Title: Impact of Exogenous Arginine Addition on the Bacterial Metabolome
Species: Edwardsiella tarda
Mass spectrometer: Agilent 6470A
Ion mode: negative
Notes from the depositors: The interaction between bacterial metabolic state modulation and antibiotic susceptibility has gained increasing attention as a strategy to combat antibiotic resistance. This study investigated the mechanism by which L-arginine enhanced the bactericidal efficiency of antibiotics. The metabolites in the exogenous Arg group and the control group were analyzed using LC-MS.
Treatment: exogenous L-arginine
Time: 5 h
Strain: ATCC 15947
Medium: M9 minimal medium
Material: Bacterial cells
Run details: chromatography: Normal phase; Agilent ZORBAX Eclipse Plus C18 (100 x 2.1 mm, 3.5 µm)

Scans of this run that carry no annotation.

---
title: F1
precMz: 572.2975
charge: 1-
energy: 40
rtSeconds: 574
x: [78.958, 152.995, 217.800, 217.862, 218.799, 218.825, 267.233, 415.939, 505.193, 572.300]
h: [0.12, 0.11, 0.07, 0.06, 0.30, 0.18, 1.00, 0.06, 0.07, 0.28]

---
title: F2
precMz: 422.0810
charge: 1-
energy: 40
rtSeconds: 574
x: [78.958, 104.974, 110.984, 152.994, 167.010, 168.014, 185.021, 253.217, 254.220, 255.224]
h: [0.21, 0.01, 0.15, 0.02, 0.17, 0.02, 0.04, 0.98, 1.00, 0.02]

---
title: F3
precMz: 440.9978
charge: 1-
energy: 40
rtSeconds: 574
x: [157.927, 224.811, 337.335, 375.133, 440.994]
h: [0.66, 0.98, 0.90, 0.81, 1.00]

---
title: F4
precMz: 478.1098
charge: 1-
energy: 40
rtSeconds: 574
x: [78.958, 140.011, 152.995, 196.037, 214.048, 218.923, 281.175, 281.249, 282.252]
h: [0.14, 0.04, 0.02, 0.09, 0.02, 0.02, 0.01, 1.00, 0.02]

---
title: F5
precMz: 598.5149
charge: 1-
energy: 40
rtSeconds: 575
x: [61.987, 97.064, 127.050, 152.995, 213.998, 217.807, 217.833, 219.214, 267.235, 530.013]
h: [0.96, 0.11, 0.12, 0.21, 0.11, 1.00, 0.22, 0.11, 0.15, 0.12]

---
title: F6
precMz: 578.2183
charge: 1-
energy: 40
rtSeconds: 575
x: [78.958, 96.968, 102.955, 142.839, 150.979, 152.995, 253.218, 267.233, 464.280, 578.221]
h: [0.48, 0.06, 0.08, 0.05, 0.05, 1.00, 0.05, 0.40, 0.10, 0.12]

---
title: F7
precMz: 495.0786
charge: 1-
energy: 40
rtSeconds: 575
x: [55.030, 78.958, 152.995, 171.006, 227.032, 245.042, 267.163, 267.233, 268.238]
h: [0.02, 0.05, 0.12, 0.01, 0.03, 0.01, 0.01, 1.00, 0.01]

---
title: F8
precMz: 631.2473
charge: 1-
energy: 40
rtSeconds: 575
x: [78.958, 112.985, 152.994, 217.821, 267.233, 273.058, 301.297, 495.273, 563.253, 618.905]
h: [0.24, 0.17, 0.17, 1.00, 0.64, 0.08, 0.09, 0.44, 0.09, 0.09]

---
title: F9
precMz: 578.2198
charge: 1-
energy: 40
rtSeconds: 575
x: [78.958, 96.968, 102.955, 112.984, 152.995, 217.819, 267.233, 409.247, 464.277, 578.227]
h: [0.43, 0.05, 0.06, 0.05, 1.00, 0.44, 0.36, 0.04, 0.10, 0.07]

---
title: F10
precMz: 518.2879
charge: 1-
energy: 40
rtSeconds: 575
x: [78.958, 152.995, 186.185, 218.996, 219.022, 253.218, 267.233, 387.188, 450.261]
h: [0.32, 0.30, 0.13, 0.66, 0.41, 0.52, 1.00, 0.14, 0.32]

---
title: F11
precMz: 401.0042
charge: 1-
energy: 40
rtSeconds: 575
x: [74.062, 112.985, 122.996, 218.966, 219.007, 224.813, 224.835, 264.212, 393.348]
h: [0.42, 0.64, 0.44, 0.51, 1.00, 0.52, 0.56, 0.44, 0.46]

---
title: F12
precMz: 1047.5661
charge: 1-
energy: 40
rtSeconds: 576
x: [78.958, 96.969, 152.995, 218.234, 218.258, 267.233, 381.086, 560.297, 777.230, 1047.574]
h: [0.57, 0.07, 1.00, 0.25, 0.35, 0.80, 0.06, 0.08, 0.06, 0.44]

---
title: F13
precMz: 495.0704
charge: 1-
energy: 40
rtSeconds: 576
x: [55.030, 78.958, 152.995, 227.032, 245.043, 267.233, 268.236]
h: [0.02, 0.05, 0.11, 0.03, 0.01, 1.00, 0.01]

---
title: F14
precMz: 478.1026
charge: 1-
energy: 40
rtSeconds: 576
x: [78.958, 140.011, 152.995, 196.037, 214.048, 281.174, 281.248, 281.344, 282.252]
h: [0.16, 0.05, 0.02, 0.08, 0.02, 0.01, 1.00, 0.01, 0.02]

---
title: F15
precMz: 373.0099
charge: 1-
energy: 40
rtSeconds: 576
x: [55.994, 175.140, 248.993, 352.991, 354.278]
h: [0.74, 0.82, 0.86, 1.00, 0.77]

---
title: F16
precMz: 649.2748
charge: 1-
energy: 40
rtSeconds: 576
x: [55.069, 78.958, 152.995, 171.006, 220.152, 267.233, 621.227, 649.284]
h: [0.09, 1.00, 0.64, 0.38, 0.54, 0.11, 0.10, 0.32]

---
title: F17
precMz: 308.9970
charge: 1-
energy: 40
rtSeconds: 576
x: [104.953, 157.881, 204.988, 240.988, 308.999]
h: [1.00, 0.30, 0.80, 0.35, 0.62]

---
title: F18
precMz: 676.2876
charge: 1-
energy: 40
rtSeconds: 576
x: [78.958, 96.968, 107.015, 152.995, 267.233, 268.235, 421.232, 607.348, 676.286]
h: [1.00, 0.52, 0.09, 0.42, 0.39, 0.11, 0.18, 0.10, 0.22]

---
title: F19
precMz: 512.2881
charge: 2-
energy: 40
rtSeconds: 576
x: [78.958, 152.995, 218.575, 253.216, 267.233, 268.236, 387.174, 512.288, 603.342, 757.346]
h: [0.09, 0.28, 0.03, 0.02, 1.00, 0.07, 0.02, 0.15, 0.05, 0.12]

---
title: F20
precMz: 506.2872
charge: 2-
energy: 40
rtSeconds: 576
x: [78.958, 152.995, 219.270, 219.297, 253.217, 254.220, 255.232, 267.232, 281.248, 506.289]
h: [0.44, 1.00, 0.67, 0.31, 0.81, 0.26, 0.49, 0.90, 0.31, 0.49]

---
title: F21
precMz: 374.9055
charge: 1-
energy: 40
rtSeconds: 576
x: [87.105, 102.955, 112.984, 218.212, 218.241, 218.265, 219.281, 235.971, 238.931]
h: [0.13, 1.00, 0.28, 0.22, 0.93, 0.71, 0.40, 0.14, 0.21]

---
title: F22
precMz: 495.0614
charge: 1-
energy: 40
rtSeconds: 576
x: [55.030, 78.958, 152.995, 171.006, 217.757, 227.032, 245.043, 267.233, 267.303, 268.235]
h: [0.02, 0.05, 0.11, 0.01, 0.02, 0.03, 0.01, 1.00, 0.01, 0.01]

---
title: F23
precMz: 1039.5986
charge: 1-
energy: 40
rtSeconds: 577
x: [78.958, 96.968, 152.995, 218.111, 218.135, 267.233, 268.236, 809.184, 1007.571, 1008.592]
h: [0.74, 0.08, 0.93, 0.05, 0.36, 1.00, 0.06, 0.05, 0.48, 0.10]

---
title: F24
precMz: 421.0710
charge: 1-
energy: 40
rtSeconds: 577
x: [78.958, 110.984, 152.995, 167.011, 185.021, 253.154, 253.217, 254.220]
h: [0.14, 0.07, 0.14, 0.09, 0.03, 0.01, 1.00, 0.03]

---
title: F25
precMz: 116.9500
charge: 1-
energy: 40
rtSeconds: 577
x: [99.925, 100.925, 116.948]
h: [1.00, 0.21, 0.07]

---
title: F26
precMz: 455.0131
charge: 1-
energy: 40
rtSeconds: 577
x: [76.936, 112.984, 152.995, 153.870, 227.201]
h: [0.17, 0.27, 0.26, 0.12, 1.00]

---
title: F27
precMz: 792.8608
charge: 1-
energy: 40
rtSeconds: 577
x: [112.984, 180.972, 208.120, 219.106, 248.960, 316.949, 384.935, 503.482, 516.874, 590.667]
h: [1.00, 0.13, 0.13, 1.00, 0.23, 0.25, 0.21, 0.14, 0.15, 0.14]

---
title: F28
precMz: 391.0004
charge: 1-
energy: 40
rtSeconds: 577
x: [219.073, 219.111, 220.256, 224.823, 254.223, 257.777, 266.986, 390.998]
h: [0.91, 1.00, 0.53, 0.98, 0.59, 0.63, 0.79, 0.98]

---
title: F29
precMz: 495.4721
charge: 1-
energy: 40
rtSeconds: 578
x: [55.030, 78.958, 152.995, 218.249, 227.032, 245.043, 267.233, 267.302, 268.236]
h: [0.02, 0.05, 0.12, 0.02, 0.03, 0.01, 1.00, 0.01, 0.05]

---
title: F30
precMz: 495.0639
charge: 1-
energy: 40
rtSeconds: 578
x: [55.030, 78.958, 152.995, 218.003, 218.030, 227.032, 245.043, 267.233, 268.236]
h: [0.02, 0.05, 0.11, 0.02, 0.01, 0.02, 0.01, 1.00, 0.01]

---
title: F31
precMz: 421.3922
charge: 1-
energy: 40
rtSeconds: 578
x: [78.958, 96.968, 110.984, 152.995, 167.011, 185.021, 253.154, 253.217, 253.298, 254.220]
h: [0.20, 0.01, 0.08, 0.25, 0.08, 0.03, 0.01, 1.00, 0.01, 0.07]

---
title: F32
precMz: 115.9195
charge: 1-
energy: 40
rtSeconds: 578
x: [99.925, 100.925, 115.920]
h: [0.31, 0.01, 1.00]

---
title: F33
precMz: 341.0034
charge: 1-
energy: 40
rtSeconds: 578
x: [170.140, 216.990, 240.173, 300.989]
h: [0.91, 0.98, 0.94, 1.00]

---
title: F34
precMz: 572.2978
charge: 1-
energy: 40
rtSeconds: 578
x: [78.958, 152.995, 217.873, 217.899, 224.222, 267.233, 268.236, 442.002, 515.843, 572.300]
h: [0.15, 0.17, 0.10, 0.52, 0.04, 1.00, 0.05, 0.05, 0.05, 0.31]

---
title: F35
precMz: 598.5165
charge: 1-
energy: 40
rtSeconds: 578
x: [61.987, 78.958, 152.994, 370.246]
h: [1.00, 0.17, 0.24, 0.10]

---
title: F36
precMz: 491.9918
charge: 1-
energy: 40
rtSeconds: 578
x: [78.958, 152.994, 218.215, 218.242, 227.201, 253.218, 267.233, 281.248, 295.264, 424.246]
h: [0.22, 0.28, 0.38, 0.36, 0.38, 0.10, 1.00, 0.14, 0.14, 0.08]

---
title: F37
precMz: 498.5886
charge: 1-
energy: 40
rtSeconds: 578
x: [78.958, 152.995, 155.000, 220.079, 253.217, 267.233, 268.236, 269.238, 270.241, 399.380]
h: [0.17, 0.32, 0.15, 0.54, 0.38, 0.37, 1.00, 0.41, 0.52, 0.11]

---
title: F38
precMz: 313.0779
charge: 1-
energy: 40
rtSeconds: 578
x: [74.989, 91.021, 220.036, 220.087, 224.819, 252.990, 272.998, 304.961]
h: [0.34, 1.00, 0.17, 0.23, 0.29, 0.23, 0.26, 0.14]

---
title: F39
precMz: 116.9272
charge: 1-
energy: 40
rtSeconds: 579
x: [99.925, 100.925, 116.928]
h: [0.19, 0.04, 1.00]

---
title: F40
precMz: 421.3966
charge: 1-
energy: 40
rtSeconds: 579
x: [78.958, 96.968, 110.984, 152.995, 167.010, 171.006, 185.021, 253.217, 253.282, 254.221]
h: [0.26, 0.02, 0.07, 0.44, 0.09, 0.02, 0.03, 1.00, 0.01, 0.07]

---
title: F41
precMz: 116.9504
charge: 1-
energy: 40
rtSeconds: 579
x: [99.925, 100.925]
h: [1.00, 0.22]

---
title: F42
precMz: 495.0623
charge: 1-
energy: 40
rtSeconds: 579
x: [55.030, 78.958, 152.995, 171.005, 217.898, 227.032, 245.043, 267.162, 267.233, 268.236]
h: [0.02, 0.05, 0.11, 0.01, 0.03, 0.02, 0.01, 0.01, 1.00, 0.01]

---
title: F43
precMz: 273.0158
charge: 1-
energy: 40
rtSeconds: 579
x: [114.055, 169.008, 204.990, 220.759, 224.799, 224.822, 232.983, 233.007, 252.990, 261.145]
h: [0.42, 0.56, 0.62, 0.61, 0.64, 0.84, 0.78, 0.54, 1.00, 0.46]

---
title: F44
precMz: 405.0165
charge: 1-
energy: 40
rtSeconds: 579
x: [218.234, 218.259, 218.969, 240.987, 268.237, 324.992, 344.994, 396.194]
h: [0.94, 1.00, 0.27, 0.18, 0.24, 0.16, 0.18, 0.16]

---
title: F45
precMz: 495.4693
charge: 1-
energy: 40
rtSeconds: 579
x: [55.030, 78.958, 152.995, 171.006, 218.800, 227.032, 245.043, 267.163, 267.233, 268.236]
h: [0.02, 0.05, 0.12, 0.01, 0.01, 0.02, 0.01, 0.01, 1.00, 0.03]

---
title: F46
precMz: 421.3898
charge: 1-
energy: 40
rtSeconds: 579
x: [78.958, 96.968, 110.984, 152.995, 167.010, 171.005, 185.021, 253.217, 254.221, 267.232]
h: [0.38, 0.04, 0.07, 0.65, 0.09, 0.03, 0.02, 1.00, 0.06, 0.01]

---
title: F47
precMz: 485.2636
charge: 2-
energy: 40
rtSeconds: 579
x: [78.958, 102.426, 152.995, 218.313, 224.808, 224.829, 227.200, 253.216, 485.264, 862.200]
h: [0.52, 0.34, 0.59, 0.95, 0.38, 0.36, 0.66, 1.00, 0.83, 0.39]

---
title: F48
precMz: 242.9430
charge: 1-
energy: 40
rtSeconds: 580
x: [102.970, 118.965, 130.965, 146.960, 160.976, 174.955, 175.002, 202.993]
h: [0.01, 0.17, 0.01, 0.71, 0.03, 1.00, 0.01, 0.01]

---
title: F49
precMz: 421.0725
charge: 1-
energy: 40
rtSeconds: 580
x: [78.958, 96.968, 110.984, 152.995, 167.010, 171.005, 218.242, 253.217, 253.240, 254.220]
h: [0.38, 0.04, 0.06, 0.72, 0.07, 0.03, 0.03, 1.00, 0.02, 0.03]

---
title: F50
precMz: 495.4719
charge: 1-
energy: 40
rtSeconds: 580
x: [55.030, 78.958, 152.995, 171.006, 218.196, 227.032, 245.042, 267.233, 268.236]
h: [0.02, 0.05, 0.12, 0.01, 0.02, 0.02, 0.01, 1.00, 0.04]

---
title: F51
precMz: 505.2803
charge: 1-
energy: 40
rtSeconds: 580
x: [78.958, 152.995, 164.926, 218.801, 253.216, 267.234, 505.287]
h: [0.16, 0.29, 0.11, 1.00, 0.47, 0.38, 0.16]

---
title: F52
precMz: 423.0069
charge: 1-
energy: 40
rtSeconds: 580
x: [78.958, 96.968, 110.984, 152.995, 153.998, 154.999, 167.010, 253.217, 254.220, 255.223]
h: [0.57, 0.05, 0.09, 0.84, 0.16, 0.06, 0.08, 0.34, 1.00, 0.15]

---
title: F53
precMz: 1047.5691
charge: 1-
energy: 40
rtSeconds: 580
x: [78.958, 92.029, 96.968, 152.995, 267.233, 268.237, 335.099, 460.433, 528.543, 1047.568]
h: [0.54, 0.05, 0.07, 1.00, 0.89, 0.05, 0.05, 0.05, 0.05, 0.46]

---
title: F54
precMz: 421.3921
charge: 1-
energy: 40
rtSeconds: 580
x: [78.958, 96.968, 110.984, 152.995, 167.010, 171.005, 185.021, 219.760, 253.217, 254.220]
h: [0.44, 0.04, 0.07, 0.85, 0.08, 0.03, 0.02, 0.02, 1.00, 0.05]

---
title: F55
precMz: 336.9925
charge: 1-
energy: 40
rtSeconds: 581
x: [74.884, 87.008, 104.983, 132.978, 165.808, 204.989, 219.213, 228.989, 230.024, 336.993]
h: [0.13, 0.15, 0.15, 0.23, 0.13, 0.14, 1.00, 0.13, 0.12, 0.21]

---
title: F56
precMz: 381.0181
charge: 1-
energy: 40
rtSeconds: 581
x: [78.958, 125.033, 152.995, 219.198, 219.241, 224.818, 224.844, 296.316, 340.982]
h: [0.54, 0.13, 1.00, 0.43, 0.15, 0.24, 0.13, 0.16, 0.16]

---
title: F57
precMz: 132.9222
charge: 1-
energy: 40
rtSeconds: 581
x: [99.924, 100.932, 115.899, 115.920, 115.945, 116.919, 117.917, 132.922]
h: [0.01, 0.06, 0.02, 1.00, 0.01, 0.08, 0.05, 0.11]

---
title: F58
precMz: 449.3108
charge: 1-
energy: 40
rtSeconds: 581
x: [76.019, 78.958, 145.026, 152.995, 221.054, 253.217, 281.248, 376.168, 411.755, 438.958]
h: [0.08, 0.17, 0.07, 0.09, 0.30, 1.00, 0.09, 0.07, 0.07, 0.07]

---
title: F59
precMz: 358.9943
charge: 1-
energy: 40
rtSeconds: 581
x: [72.026, 167.058, 224.814, 224.837, 254.985, 282.297, 338.989, 358.995]
h: [0.38, 0.43, 0.77, 0.52, 0.82, 0.47, 0.52, 1.00]

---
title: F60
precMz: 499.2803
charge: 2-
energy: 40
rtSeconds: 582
x: [78.958, 152.995, 158.977, 218.210, 218.807, 218.832, 253.218, 255.233, 281.248, 499.280]
h: [0.41, 0.68, 0.22, 0.34, 1.00, 0.54, 0.84, 0.59, 0.22, 0.87]
